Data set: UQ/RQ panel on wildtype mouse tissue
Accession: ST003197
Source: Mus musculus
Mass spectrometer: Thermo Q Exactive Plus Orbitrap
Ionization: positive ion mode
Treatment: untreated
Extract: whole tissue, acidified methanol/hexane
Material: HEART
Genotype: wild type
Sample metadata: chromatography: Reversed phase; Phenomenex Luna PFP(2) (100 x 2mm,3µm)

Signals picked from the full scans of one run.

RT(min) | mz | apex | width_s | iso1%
9.64 | 672.532 | 1.8e4 | 11 | -
9.64 | 861.604 | 1.6e4 | 5 | 64
9.64 | 753.508 | 1.5e4 | 5 | -
9.64 | 926.713 | 1.4e4 | 3 | -
9.64 | 747.528 | 1.1e4 | 3 | -
9.64 | 713.443 | 1.7e4 | 2 | -
9.64 | 817.470 | 1.6e4 | 4 | -
9.64 | 949.636 | 1.5e4 | 2 | -
9.64 | 899.721 | 1.5e4 | 1 | -
9.64 | 661.499 | 1.1e4 | 2 | -
9.65 | 814.641 | 1.3e4 | 2 | -
9.65 | 666.461 | 1.1e4 | 4 | -
9.66 | 915.713 | 1.6e4 | 2 | -
9.66 | 842.677 | 1.2e4 | 2 | -
9.66 | 730.566 | 1.4e4 | 11 | -
9.66 | 701.402 | 1.3e4 | 2 | -
9.66 | 840.663 | 1.1e4 | 5 | -
9.66 | 902.697 | 1.1e4 | 3 | -
9.66 | 619.430 | 1.6e4 | 4 | -
9.66 | 953.727 | 1.3e4 | 2 | -
9.67 | 881.659 | 2.1e4 | 3 | -
9.67 | 841.688 | 1.7e4 | 2 | -
9.67 | 693.471 | 1.5e4 | 5 | -
9.67 | 865.688 | 1.4e4 | 3 | -
9.67 | 857.678 | 1.3e4 | 1 | -
9.67 | 943.727 | 1.3e4 | 2 | -
9.67 | 952.693 | 1.1e4 | 2 | -
9.67 | 775.578 | 1.4e4 | 3 | -
9.67 | 940.740 | 1.4e4 | 5 | -
9.67 | 814.655 | 1.3e4 | 2 | -
9.68 | 882.666 | 1.8e4 | 5 | -
9.68 | 889.662 | 1.4e4 | 5 | -
9.68 | 699.407 | 1.3e4 | 3 | -
9.68 | 908.685 | 2.7e4 | 5 | -
9.68 | 922.749 | 2.6e4 | 3 | -
9.68 | 892.692 | 2.0e4 | 4 | -
9.68 | 915.703 | 1.9e4 | 3 | 55
9.68 | 905.628 | 1.9e4 | 3 | -
9.68 | 836.582 | 1.7e4 | 8 | -
9.68 | 927.706 | 1.7e4 | 2 | 79
9.68 | 801.593 | 1.6e4 | 2 | -
9.68 | 810.569 | 1.6e4 | 2 | -
9.68 | 949.655 | 1.5e4 | 2 | -
9.68 | 887.704 | 1.3e4 | 2 | -
9.68 | 799.584 | 1.3e4 | 3 | -
9.68 | 899.730 | 1.2e4 | 1 | -
9.68 | 924.779 | 1.5e4 | 1 | -
9.68 | 914.744 | 1.4e4 | 2 | -
9.68 | 796.537 | 1.2e4 | 3 | -
9.68 | 679.482 | 2.1e4 | 9 | -
9.68 | 865.677 | 1.7e4 | 2 | -
9.68 | 640.588 | 1.6e4 | 1 | -
9.68 | 639.410 | 1.2e4 | 4 | 50
9.69 | 931.687 | 1.3e4 | 1 | -
9.69 | 841.671 | 1.4e4 | 2 | -
9.69 | 786.596 | 1.1e4 | 2 | -
9.69 | 661.494 | 1.1e4 | 2 | -
9.69 | 660.495 | 1.6e4 | 9 | -
9.70 | 856.574 | 2.4e4 | 2 | -
9.70 | 611.622 | 1.2e4 | 2 | -
9.70 | 701.410 | 1.2e4 | 6 | -
9.70 | 704.519 | 1.1e4 | 2 | -
9.70 | 608.389 | 1.8e4 | 1 | -
9.70 | 642.373 | 1.5e4 | 3 | -
9.70 | 650.432 | 1.3e4 | 2 | -
9.70 | 613.345 | 1.2e4 | 1 | -
9.70 | 748.534 | 1.6e4 | 2 | -
9.70 | 732.550 | 1.5e4 | 9 | -
9.70 | 638.650 | 1.3e4 | 1 | -
9.70 | 757.453 | 1.1e4 | 2 | -
9.71 | 785.587 | 2.3e4 | 1 | -
9.71 | 796.554 | 2.1e4 | 1 | -
9.71 | 869.728 | 1.6e4 | 1 | -
9.71 | 652.438 | 1.3e4 | 2 | -
9.71 | 829.448 | 1.2e4 | 3 | -
9.71 | 871.718 | 2.5e4 | 2 | -
9.71 | 735.570 | 2.4e4 | 2 | -
9.71 | 763.607 | 2.4e4 | 1 | -
9.71 | 845.435 | 2.2e4 | 2 | -
9.71 | 928.781 | 1.9e4 | 2 | -
9.71 | 760.452 | 1.9e4 | 4 | 59
9.71 | 833.604 | 1.8e4 | 3 | -
9.71 | 612.716 | 1.8e4 | 1 | -
9.71 | 779.583 | 1.6e4 | 3 | -
9.71 | 752.537 | 1.5e4 | 2 | -
9.71 | 927.508 | 1.5e4 | 1 | -
9.71 | 779.569 | 1.5e4 | 2 | -
9.71 | 666.663 | 1.3e4 | 2 | -
9.71 | 840.674 | 1.3e4 | 1 | -
9.71 | 630.781 | 1.1e4 | 2 | -
9.71 | 789.641 | 2.6e4 | 2 | -
9.71 | 676.685 | 2.0e4 | 2 | -
9.71 | 647.682 | 1.7e4 | 2 | -
9.71 | 901.531 | 1.5e4 | 1 | -
9.71 | 692.925 | 1.4e4 | 2 | -
9.71 | 849.481 | 1.3e4 | 2 | -
9.71 | 914.538 | 1.3e4 | 2 | -
9.71 | 661.724 | 1.2e4 | 2 | -
9.71 | 933.539 | 1.2e4 | 1 | -
9.71 | 628.006 | 1.2e4 | 2 | -
9.71 | 651.690 | 1.2e4 | 1 | -
9.71 | 743.652 | 1.2e4 | 2 | -
9.72 | 820.591 | 2.4e4 | 7 | 72
9.72 | 678.695 | 2.0e4 | 3 | -
9.72 | 679.698 | 1.9e4 | 1 | -
9.72 | 690.725 | 1.9e4 | 2 | -
9.72 | 611.712 | 1.8e4 | 2 | -
9.72 | 802.626 | 1.6e4 | 1 | -
9.72 | 848.626 | 1.5e4 | 3 | -
9.72 | 635.769 | 1.5e4 | 1 | -
9.72 | 602.779 | 1.3e4 | 2 | -
9.72 | 647.499 | 1.1e4 | 2 | -
9.72 | 871.701 | 1.9e4 | 1 | -
9.72 | 636.771 | 1.9e4 | 3 | -
9.72 | 804.590 | 1.7e4 | 4 | -
9.72 | 842.672 | 1.6e4 | 2 | -
9.72 | 662.723 | 1.6e4 | 3 | -
9.72 | 660.704 | 1.6e4 | 1 | -
9.72 | 681.689 | 1.5e4 | 1 | -
9.72 | 688.725 | 1.3e4 | 2 | -
9.72 | 746.555 | 1.3e4 | 2 | -
9.72 | 621.750 | 2.7e4 | 2 | -
9.72 | 950.575 | 2.1e4 | 1 | -
9.72 | 626.776 | 2.1e4 | 2 | -
9.72 | 624.737 | 1.9e4 | 2 | -
9.72 | 613.722 | 1.8e4 | 2 | -
9.72 | 700.759 | 1.8e4 | 1 | -
9.72 | 680.686 | 1.6e4 | 2 | -
9.72 | 782.431 | 1.5e4 | 4 | -
9.72 | 830.577 | 1.5e4 | 3 | -
9.72 | 630.791 | 1.4e4 | 1 | -
9.72 | 954.790 | 1.1e4 | 2 | -
9.72 | 619.309 | 1.1e4 | 1 | -
9.72 | 658.691 | 2.5e4 | 2 | -
9.72 | 612.723 | 2.2e4 | 1 | -
9.72 | 625.753 | 2.1e4 | 1 | -
9.72 | 691.728 | 2.1e4 | 1 | -
9.72 | 657.989 | 1.9e4 | 2 | -
9.72 | 657.696 | 1.7e4 | 2 | -
9.72 | 964.560 | 1.7e4 | 4 | -
9.72 | 728.696 | 1.5e4 | 1 | -
9.72 | 663.338 | 1.3e4 | 2 | -
9.72 | 665.692 | 1.1e4 | 1 | -
9.73 | 814.679 | 2.0e4 | 1 | -
9.73 | 627.778 | 1.6e4 | 1 | -
9.73 | 654.774 | 1.6e4 | 1 | 67
9.73 | 939.536 | 1.5e4 | 2 | -
9.73 | 688.737 | 1.4e4 | 1 | -
9.73 | 635.761 | 1.3e4 | 2 | -
9.73 | 765.660 | 1.1e4 | 2 | -
9.73 | 697.664 | 1.6e4 | 2 | -
9.73 | 780.581 | 1.6e4 | 1 | -
9.73 | 687.736 | 1.5e4 | 1 | -
9.73 | 706.707 | 1.4e4 | 1 | -
9.73 | 934.544 | 1.3e4 | 1 | -
9.73 | 692.718 | 1.1e4 | 1 | -
9.73 | 848.477 | 1.1e4 | 2 | -
9.73 | 732.426 | 2.7e4 | 2 | -
9.73 | 846.449 | 1.6e4 | 2 | -
9.73 | 733.419 | 1.5e4 | 4 | -
9.73 | 603.780 | 1.3e4 | 2 | -
9.73 | 659.700 | 1.3e4 | 2 | -
9.73 | 796.567 | 1.9e4 | 1 | -
9.73 | 912.588 | 1.4e4 | 1 | -
9.73 | 607.782 | 1.3e4 | 2 | -
9.73 | 618.780 | 1.3e4 | 1 | -
9.74 | 818.599 | 2.2e4 | 3 | -
9.74 | 927.496 | 1.6e4 | 1 | -
9.74 | 847.624 | 1.1e4 | 1 | -
9.74 | 745.569 | 1.5e4 | 3 | -
9.74 | 613.714 | 1.2e4 | 1 | -
9.74 | 763.598 | 2.2e4 | 1 | -
9.74 | 845.449 | 1.8e4 | 2 | -
9.74 | 617.789 | 1.2e4 | 2 | -
9.75 | 950.570 | 2.0e4 | 2 | -
9.75 | 938.545 | 1.8e4 | 2 | -
9.75 | 758.436 | 1.6e4 | 5 | -
9.75 | 962.559 | 1.5e4 | 6 | -
9.75 | 954.519 | 1.2e4 | 1 | -
9.75 | 821.445 | 2.4e4 | 3 | -
9.75 | 848.465 | 2.3e4 | 1 | -
9.75 | 738.507 | 2.2e4 | 5 | -
9.75 | 796.580 | 2.2e4 | 4 | -
9.75 | 927.512 | 2.0e4 | 6 | -
9.75 | 844.459 | 1.6e4 | 2 | -
9.75 | 831.578 | 1.5e4 | 1 | -
9.75 | 685.401 | 1.4e4 | 1 | -
9.75 | 809.585 | 2.8e4 | 5 | -
9.75 | 847.471 | 2.3e4 | 4 | -
9.75 | 928.777 | 2.0e4 | 4 | 69
9.75 | 759.438 | 1.8e4 | 5 | -
9.75 | 869.472 | 1.7e4 | 2 | -
9.75 | 936.535 | 1.6e4 | 4 | -
9.75 | 731.418 | 1.6e4 | 4 | -
9.75 | 921.509 | 1.3e4 | 2 | -
9.75 | 897.492 | 1.2e4 | 3 | -
9.75 | 771.586 | 1.2e4 | 2 | -
9.76 | 963.564 | 2.1e4 | 4 | -
9.76 | 911.539 | 1.4e4 | 1 | -
9.76 | 934.526 | 1.1e4 | 1 | -
